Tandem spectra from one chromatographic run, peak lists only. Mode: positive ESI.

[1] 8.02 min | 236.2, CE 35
86.2 | 100
87.2 | 57
166.2 | 2
218.0 | 1

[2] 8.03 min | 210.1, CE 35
174.9 | 6
192.9 | 100

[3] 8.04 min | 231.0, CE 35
70.3 | 3
113.2 | 7
114.0 | 3
116.2 | 41
129.9 | 4
140.1 | 7
143.3 | 4
158.1 | 6
171.2 | 8
173.4 | 13
175.3 | 7
185.1 | 51
187.0 | 16
189.2 | 8
189.9 | 5
196.3 | 5
211.1 | 8
213.0 | 100
214.2 | 40

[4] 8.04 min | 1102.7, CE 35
339.2 | 6
357.2 | 4
485.3 | 20
486.3 | 20
504.1 | 6
505.3 | 4
598.4 | 6
599.4 | 4
607.2 | 11
608.3 | 11
647.3 | 38
648.4 | 21
665.3 | 100
666.3 | 80
746.4 | 5
835.4 | 4
875.3 | 5
891.5 | 7
892.4 | 12
893.5 | 8
970.4 | 6
971.5 | 8
989.6 | 6
1043.5 | 10
1044.5 | 27
1074.5 | 4
1083.6 | 18
1084.7 | 42

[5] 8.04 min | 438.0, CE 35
347.8 | 2
393.9 | 100
420.0 | 7

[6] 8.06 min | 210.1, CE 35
175.1 | 7
192.9 | 100

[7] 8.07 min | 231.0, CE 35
81.2 | 5
101.1 | 14
103.3 | 16
129.3 | 4
140.7 | 14
143.3 | 5
144.2 | 21
153.2 | 7
154.9 | 5
159.2 | 69
171.4 | 23
184.4 | 17
185.3 | 14
188.3 | 27
195.4 | 18
202.2 | 30
203.1 | 12
209.3 | 27
212.0 | 42
213.1 | 100
214.0 | 53
214.7 | 15

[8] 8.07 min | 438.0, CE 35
348.0 | 1
393.9 | 100
420.0 | 7

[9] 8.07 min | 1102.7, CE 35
339.2 | 6
372.2 | 3
391.3 | 5
485.3 | 19
486.3 | 16
487.3 | 5
504.2 | 3
607.3 | 11
608.3 | 3
647.2 | 32
648.4 | 21
665.3 | 100
666.4 | 53
746.4 | 3
834.4 | 4
875.4 | 3
891.4 | 7
892.4 | 11
893.4 | 6
970.5 | 4
971.5 | 5
988.5 | 4
989.4 | 3
1043.5 | 12
1044.5 | 14
1074.6 | 4
1083.7 | 20
1084.7 | 27

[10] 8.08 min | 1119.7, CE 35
938.9 | 100
1092.4 | 48

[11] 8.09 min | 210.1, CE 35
175.0 | 6
192.9 | 100

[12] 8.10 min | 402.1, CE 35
151.2 | 17
158.2 | 8
195.2 | 33
228.0 | 15
296.1 | 39
339.7 | 35
356.6 | 26
357.9 | 43
366.6 | 14
384.3 | 100

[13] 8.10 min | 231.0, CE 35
82.3 | 23
89.4 | 17
96.4 | 12
102.2 | 18
104.5 | 24
107.3 | 21
110.2 | 8
117.1 | 22
118.2 | 15
119.2 | 21
129.2 | 17
131.1 | 34
133.0 | 15
141.2 | 19
144.0 | 14
145.0 | 25
148.3 | 10
157.9 | 29
159.2 | 28
171.1 | 22
186.9 | 20
189.4 | 10
196.3 | 39
199.1 | 100
213.2 | 59
214.0 | 87
216.1 | 11
221.7 | 70

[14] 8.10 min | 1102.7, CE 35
339.3 | 7
485.3 | 21
486.3 | 16
487.2 | 6
504.3 | 8
514.2 | 5
607.3 | 14
608.4 | 10
620.4 | 4
647.2 | 28
648.3 | 23
665.3 | 100
666.4 | 93
745.4 | 4
746.4 | 6
834.3 | 4
835.3 | 4
891.3 | 7
892.4 | 14
893.4 | 6
970.5 | 4
971.5 | 6
989.6 | 3
1043.5 | 8
1044.5 | 21
1074.1 | 5
1083.5 | 13
1084.5 | 49

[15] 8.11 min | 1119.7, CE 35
829.9 | 100
1061.7 | 50
1101.6 | 43

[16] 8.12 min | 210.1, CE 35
175.1 | 5
192.9 | 100

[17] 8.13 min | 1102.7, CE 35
339.2 | 7
372.3 | 4
485.3 | 24
486.2 | 20
487.3 | 4
504.4 | 5
514.2 | 4
598.3 | 3
607.2 | 16
608.3 | 11
632.4 | 6
647.3 | 31
648.3 | 28
665.2 | 100
666.3 | 84
745.3 | 3
746.2 | 4
874.2 | 4
891.5 | 6
892.4 | 11
893.3 | 7
970.6 | 4
971.5 | 8
989.5 | 7
1043.4 | 8
1044.4 | 22
1083.7 | 28
1084.6 | 38

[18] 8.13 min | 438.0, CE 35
348.0 | 1
394.0 | 100
419.9 | 7

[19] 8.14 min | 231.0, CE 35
89.0 | 11
112.3 | 4
118.0 | 5
130.1 | 5
131.2 | 6
132.2 | 6
142.5 | 3
145.2 | 20
146.5 | 3
156.2 | 3
158.7 | 15
159.3 | 5
160.0 | 8
168.9 | 7
171.5 | 6
183.2 | 12
184.1 | 10
185.0 | 56
186.1 | 12
187.0 | 20
189.7 | 3
199.1 | 9
201.9 | 13
203.2 | 13
208.3 | 15
212.3 | 28
213.2 | 100
214.1 | 11

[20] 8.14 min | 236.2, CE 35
86.2 | 100
87.2 | 58
166.1 | 3

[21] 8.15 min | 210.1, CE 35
175.1 | 5
192.9 | 100

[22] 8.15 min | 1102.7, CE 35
339.1 | 6
357.4 | 3
372.3 | 3
391.2 | 4
485.3 | 23
486.2 | 12
487.2 | 3
504.3 | 5
536.2 | 3
598.3 | 3
607.4 | 8
608.3 | 4
632.2 | 4
647.3 | 26
648.3 | 12
665.2 | 100
666.3 | 40
746.1 | 3
891.5 | 6
892.4 | 10
893.5 | 4
970.4 | 6
971.5 | 6
989.4 | 3
1043.4 | 12
1044.4 | 12
1083.6 | 22
1084.7 | 22

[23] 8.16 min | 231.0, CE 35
70.3 | 51
115.0 | 18
129.9 | 32
143.3 | 23
144.2 | 24
159.1 | 19
167.2 | 7
171.3 | 6
185.1 | 14
186.3 | 15
187.2 | 5
189.2 | 24
199.2 | 15
200.4 | 5
203.2 | 50
212.1 | 9
213.1 | 100
214.6 | 67
230.9 | 8

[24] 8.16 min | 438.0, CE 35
332.0 | 1
348.1 | 1
394.0 | 100
420.0 | 6

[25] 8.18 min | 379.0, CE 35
310.0 | 31
311.0 | 100

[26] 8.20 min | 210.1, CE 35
174.9 | 6
192.9 | 100

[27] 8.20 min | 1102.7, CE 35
339.2 | 6
391.3 | 4
485.3 | 28
486.2 | 27
487.3 | 4
504.2 | 7
514.4 | 4
536.0 | 6
607.4 | 12
608.4 | 9
632.3 | 4
633.3 | 7
647.3 | 33
648.3 | 25
665.3 | 100
666.3 | 97
746.3 | 4
860.4 | 5
875.3 | 4
891.4 | 5
892.3 | 14
893.2 | 9
971.5 | 8
988.6 | 5
1043.3 | 8
1044.4 | 33
1083.5 | 11
1084.6 | 50

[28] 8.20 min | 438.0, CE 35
332.0 | 1
348.0 | 2
393.9 | 100
420.0 | 8

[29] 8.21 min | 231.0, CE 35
89.2 | 4
101.4 | 13
102.1 | 4
112.4 | 5
115.0 | 3
130.9 | 4
136.1 | 3
146.1 | 10
149.3 | 15
155.1 | 6
157.2 | 5
158.7 | 3
161.4 | 13
170.4 | 10
171.3 | 5
176.4 | 9
182.2 | 5
185.1 | 82
187.3 | 15
188.9 | 3
195.4 | 3
196.2 | 14
199.1 | 6
203.2 | 17
213.1 | 100
214.1 | 18
216.5 | 7
217.2 | 8

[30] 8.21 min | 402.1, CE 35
166.0 | 11
177.9 | 29
231.1 | 29
313.8 | 64
331.2 | 21
384.1 | 100

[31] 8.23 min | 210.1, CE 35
175.0 | 6
193.0 | 100

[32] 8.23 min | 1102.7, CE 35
339.1 | 7
485.3 | 20
486.3 | 16
487.2 | 3
504.2 | 4
514.1 | 3
598.4 | 3
599.3 | 4
607.2 | 10
608.4 | 5
620.3 | 3
632.3 | 3
647.3 | 23
648.4 | 17
665.3 | 100
666.4 | 50
834.4 | 3
891.4 | 7
892.5 | 11
893.4 | 5
970.5 | 3
971.5 | 6
989.4 | 3
1043.4 | 16
1044.4 | 16
1074.2 | 3
1083.7 | 22
1084.7 | 20

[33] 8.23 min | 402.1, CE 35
116.1 | 100
195.2 | 44
223.1 | 15
228.0 | 14
251.0 | 23
267.1 | 11
280.3 | 7
291.3 | 18
314.0 | 36
339.3 | 36
340.2 | 26
372.2 | 9
373.5 | 30
384.0 | 62
385.2 | 44
387.0 | 25
388.3 | 73

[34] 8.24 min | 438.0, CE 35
347.9 | 2
394.0 | 100
419.3 | 1
419.9 | 6

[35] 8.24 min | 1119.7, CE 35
1091.2 | 100

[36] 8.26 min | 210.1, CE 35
175.0 | 6
192.9 | 100

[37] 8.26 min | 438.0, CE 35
348.0 | 2
394.0 | 100
419.3 | 1
419.9 | 6

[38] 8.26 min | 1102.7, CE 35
339.1 | 6
340.2 | 4
357.3 | 3
372.2 | 4
391.3 | 4
485.3 | 26
486.3 | 19
487.2 | 3
504.3 | 6
514.3 | 4
607.3 | 11
608.3 | 6
632.4 | 4
647.3 | 30
648.3 | 27
665.2 | 100
666.3 | 72
745.7 | 5
891.4 | 5
892.4 | 16
893.3 | 9
971.4 | 8
989.6 | 7
1043.7 | 14
1044.6 | 18
1074.6 | 4
1083.7 | 17
1084.6 | 42

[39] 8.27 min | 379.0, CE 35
310.0 | 32
311.0 | 100

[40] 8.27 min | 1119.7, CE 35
745.8 | 100

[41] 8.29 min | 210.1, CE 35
175.0 | 6
192.9 | 100

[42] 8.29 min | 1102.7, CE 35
311.2 | 2
339.2 | 8
357.3 | 2
372.2 | 3
391.2 | 4
485.3 | 23
486.2 | 15
504.3 | 4
598.1 | 3
607.3 | 9
608.4 | 2
647.3 | 23
648.3 | 14
665.2 | 100
666.3 | 35
745.3 | 3
859.4 | 2
875.4 | 3
891.4 | 7
892.5 | 6
893.4 | 2
970.6 | 4
971.6 | 3
988.5 | 5
1043.4 | 10
1044.5 | 9
1083.6 | 15
1084.6 | 22

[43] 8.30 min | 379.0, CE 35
310.0 | 34
311.0 | 100

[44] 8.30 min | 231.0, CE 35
70.2 | 7
83.1 | 12
85.1 | 6
103.3 | 10
104.3 | 14
115.0 | 11
115.8 | 10
125.3 | 6
126.4 | 5
129.6 | 5
131.2 | 10
133.3 | 14
144.0 | 9
147.0 | 6
159.1 | 29
169.0 | 20
184.1 | 23
185.1 | 68
187.0 | 14
189.8 | 26
196.0 | 5
201.1 | 16
203.2 | 28
211.3 | 7
212.0 | 18
213.0 | 100
214.0 | 51
231.1 | 18

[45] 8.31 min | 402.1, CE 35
296.0 | 34
298.2 | 78
311.9 | 35
329.8 | 23
338.2 | 72
340.3 | 51
356.1 | 100
373.6 | 44
383.2 | 60
384.1 | 57
386.0 | 99
387.1 | 30

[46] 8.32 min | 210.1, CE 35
175.0 | 6
192.9 | 100

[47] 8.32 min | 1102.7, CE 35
339.3 | 7
372.1 | 4
485.4 | 21
486.3 | 29
487.3 | 5
504.2 | 5
536.4 | 4
607.1 | 4
608.3 | 10
632.4 | 4
633.3 | 7
647.3 | 36
648.4 | 29
665.3 | 93
666.3 | 100
745.3 | 5
746.3 | 5
891.4 | 4
892.5 | 20
893.4 | 9
970.9 | 3
971.7 | 5
989.5 | 5
1043.3 | 8
1044.4 | 29
1074.4 | 4
1083.9 | 14
1084.7 | 43

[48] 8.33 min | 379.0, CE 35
310.1 | 41
311.0 | 100

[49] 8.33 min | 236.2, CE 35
86.2 | 100
87.1 | 64
166.1 | 2

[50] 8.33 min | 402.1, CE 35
149.1 | 73
195.3 | 14
280.6 | 32
316.0 | 24
320.3 | 26
322.2 | 22
328.4 | 62
339.9 | 12
355.4 | 46
358.0 | 83
374.4 | 58
384.0 | 78
386.8 | 66
388.2 | 100

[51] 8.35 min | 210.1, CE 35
175.1 | 6
192.9 | 100

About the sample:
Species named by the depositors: Brassica oleracea var. capitata
MS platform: LTQ-FT (Thermo Fisher Scientific)
This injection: treatment: 0t compost; organism: Brassica oleracea var. capitata; tissue: leaf; cultivar: YR Seisyun
Data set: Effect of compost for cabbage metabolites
